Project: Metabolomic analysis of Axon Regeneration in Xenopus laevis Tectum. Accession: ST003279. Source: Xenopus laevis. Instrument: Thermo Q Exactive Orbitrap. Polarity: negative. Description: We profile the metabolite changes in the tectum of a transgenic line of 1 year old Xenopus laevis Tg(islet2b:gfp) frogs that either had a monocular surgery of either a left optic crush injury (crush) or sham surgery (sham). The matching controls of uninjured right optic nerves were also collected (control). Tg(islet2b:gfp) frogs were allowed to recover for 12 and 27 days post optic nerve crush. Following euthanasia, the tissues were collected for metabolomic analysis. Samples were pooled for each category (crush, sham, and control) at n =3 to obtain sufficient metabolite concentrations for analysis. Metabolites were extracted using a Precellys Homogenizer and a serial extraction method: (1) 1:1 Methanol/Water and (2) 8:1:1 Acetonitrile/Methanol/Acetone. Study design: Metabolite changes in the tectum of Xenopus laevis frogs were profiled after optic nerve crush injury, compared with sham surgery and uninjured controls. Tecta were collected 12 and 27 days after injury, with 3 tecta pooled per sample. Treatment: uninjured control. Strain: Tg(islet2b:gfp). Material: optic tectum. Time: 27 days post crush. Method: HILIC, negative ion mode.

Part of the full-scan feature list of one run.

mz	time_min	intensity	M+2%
492.6927	3.52	1.9e3	-
300.0932	3.52	1.8e3	-
484.2647	3.52	1.5e3	-
182.8961	3.54	7.3e3	-
136.9089	3.54	6.4e3	-
170.9435	3.54	4.1e3	-
145.9408	3.54	3.5e3	-
158.9778	3.54	2.5e3	-
436.5769	3.54	1.5e3	-
187.8390	3.54	1.5e3	-
437.6877	3.55	1.5e4	-
146.9377	3.55	9.9e3	-
224.8034	3.55	8.3e3	-
159.8444	3.55	7.5e3	-
156.0558	3.55	6.7e3	-
177.8442	3.55	4.9e3	-
128.8771	3.55	4.2e3	-
141.8671	3.55	4.0e3	-
172.0925	3.55	2.9e3	-
90.0086	3.55	2.8e3	-
473.7070	3.55	2.7e3	-
87.7183	3.55	2.5e3	-
87.7202	3.55	2.2e3	-
220.1001	3.55	1.5e3	-
190.9280	3.57	4.2e4	-
158.8459	3.57	3.9e4	-
180.8991	3.57	2.5e4	-
161.8416	3.57	2.2e4	-
166.8325	3.57	2.2e4	-
443.6787	3.57	2.1e4	-
191.8546	3.57	1.6e4	-
197.8036	3.57	1.0e4	-
195.8057	3.57	9.5e3	-
214.8797	3.57	9.0e3	-
172.0912	3.57	7.8e3	-
112.9865	3.57	7.0e3	-
202.8021	3.57	6.6e3	-
126.8800	3.57	6.2e3	-
159.8593	3.57	4.6e3	-
143.8642	3.57	3.9e3	-
258.8193	3.57	3.5e3	-
108.9008	3.57	2.4e3	-
194.9148	3.57	2.1e3	-
125.8719	3.57	2.0e3	-
416.6089	3.57	2.0e3	-
261.8133	3.57	1.9e3	-
208.7862	3.57	1.8e3	-
142.8957	3.59	2.3e4	-
197.8031	3.59	1.3e4	-
153.9913	3.59	1.2e4	-
112.9828	3.59	8.2e3	-
112.9871	3.59	3.8e3	-
87.7149	3.59	2.4e3	-
436.0716	3.59	2.2e3	-
94.0035	3.59	2.1e3	-
141.8937	3.59	2.1e3	-
188.8970	3.59	1.7e3	-
419.0847	3.59	1.6e3	-
107.9927	3.66	1.7e4	-
180.9725	3.69	3.2e4	-
189.9310	3.69	1.8e4	-
219.8551	3.69	1.5e4	-
102.9557	3.69	1.2e4	-
146.9378	3.69	1.1e4	-
126.8800	3.69	8.7e3	-
214.8797	3.69	8.3e3	-
136.9088	3.69	7.3e3	-
91.0040	3.69	7.3e3	-
195.8155	3.69	7.1e3	-
223.8493	3.69	6.2e3	-
445.6757	3.69	5.9e3	-
150.9408	3.69	5.3e3	-
159.8779	3.69	5.2e3	-
161.8491	3.69	5.0e3	-
163.8462	3.69	4.9e3	-
159.8593	3.69	4.6e3	-
238.8582	3.69	4.0e3	-
156.0557	3.69	3.5e3	-
206.7890	3.69	3.4e3	-
456.6741	3.69	2.8e3	-
337.0814	3.69	2.7e3	-
789.4299	3.69	2.2e3	-
209.0039	3.69	1.8e3	-
116.0030	3.69	1.8e3	-
163.9074	3.69	1.7e3	-
148.9516	3.71	8.0e3	-
118.9914	3.71	2.2e3	-
248.9606	3.73	1.9e4	-
316.9483	3.73	1.1e4	-
129.9748	3.73	7.2e3	-
207.9182	3.73	2.6e3	-
196.8522	3.73	2.1e3	-
473.7069	3.73	1.9e3	-
87.7143	3.75	2.1e3	-
158.8701	3.76	5.3e3	-
128.9586	3.80	4.3e4	-
180.8991	3.80	3.2e4	-
209.8334	3.80	3.0e4	-
93.0067	3.80	2.8e4	-
172.8672	3.80	2.6e4	-
107.9927	3.80	2.4e4	-
166.8324	3.80	2.1e4	-
189.9309	3.80	2.0e4	-
163.8387	3.80	1.9e4	-
221.8522	3.80	1.8e4	-
219.8551	3.80	1.8e4	-
259.8164	3.80	1.6e4	-
191.8546	3.80	1.6e4	-
185.8651	3.80	9.7e3	-
165.8358	3.80	8.2e3	-
118.0135	3.80	7.8e3	-
104.9527	3.80	7.4e3	-
94.9239	3.80	6.9e3	-
467.7159	3.80	6.5e3	-
203.8440	3.80	5.8e3	-
88.0028	3.80	5.3e3	-
177.8441	3.80	5.3e3	-
210.8235	3.80	4.3e3	-
182.0220	3.80	3.9e3	-
107.9846	3.80	3.8e3	-
245.9473	3.80	3.3e3	-
452.9234	3.80	2.6e3	-
245.7525	3.80	2.6e3	-
195.8184	3.80	2.4e3	-
208.8369	3.80	2.2e3	-
90.0086	3.80	1.6e3	-
257.8193	3.82	4.2e4	-
255.8223	3.82	4.0e4	-
138.8592	3.82	3.7e4	-
180.9725	3.82	3.2e4	-
441.6816	3.82	2.5e4	-
200.8050	3.82	2.0e4	-
443.6787	3.82	1.7e4	-
248.9606	3.82	1.7e4	-
167.8360	3.82	1.4e4	-
186.1031	3.82	1.4e4	-
437.6876	3.82	1.2e4	-
316.9482	3.82	1.1e4	-
155.9697	3.82	1.1e4	-
139.0010	3.82	9.8e3	-
182.8961	3.82	8.1e3	-
146.9377	3.82	7.3e3	-
196.9466	3.82	6.0e3	-
192.9284	3.82	5.8e3	-
129.9748	3.82	5.8e3	-
157.8622	3.82	5.2e3	-
454.6769	3.82	4.6e3	-
170.9436	3.82	4.5e3	-
179.8413	3.82	4.4e3	-
208.8264	3.82	4.2e3	-
332.9223	3.82	4.1e3	-
199.8094	3.82	3.9e3	-
277.1308	3.82	3.9e3	-
263.1152	3.82	3.3e3	-
141.8939	3.82	2.8e3	-
257.0467	3.82	2.6e3	-
789.3986	3.82	2.3e3	-
450.6831	3.82	2.3e3	-
258.0546	3.82	2.3e3	-
131.0353	3.82	1.9e3	-
308.7697	3.82	1.9e3	-
125.8718	3.82	1.8e3	-
87.7100	3.82	1.7e3	-
157.8716	3.83	2.5e4	-
68.9944	3.83	2.2e4	-
224.8033	3.83	8.8e3	-
172.0836	3.83	3.5e3	-
91.8758	3.83	1.7e3	-
384.1609	3.83	1.6e3	-
98.9478	3.83	1.5e3	-
118.0036	3.85	8.6e3	-
211.8055	3.85	2.2e3	-
128.9586	3.89	2.6e4	-
137.0082	3.89	4.8e3	-
213.8026	3.89	2.8e3	-
197.8166	3.89	1.5e3	-
144.9909	3.90	1.0e4	-
139.0010	3.90	8.8e3	-
173.0844	3.90	6.4e3	-
156.0557	3.90	1.9e3	-
159.8860	3.90	1.5e3	-
196.8109	3.97	2.6e4	-
144.9909	3.97	1.2e4	-
191.8546	3.97	1.1e4	-
102.9557	3.97	9.2e3	-
171.8703	3.97	7.8e3	-
165.8358	3.97	5.0e3	-
181.8603	3.97	4.3e3	-
87.7143	3.97	2.3e3	-
308.9642	3.97	1.9e3	-
197.8350	3.97	1.7e3	-
138.9059	3.97	1.6e3	-
233.8274	3.99	1.9e3	-
789.4045	3.99	1.9e3	-
162.8654	3.99	1.8e3	-
177.8649	4.01	1.8e4	-
68.9944	4.01	1.7e4	-
245.8529	4.01	2.0e3	-
224.0772	4.01	1.7e3	-
194.9881	4.02	1.3e4	-
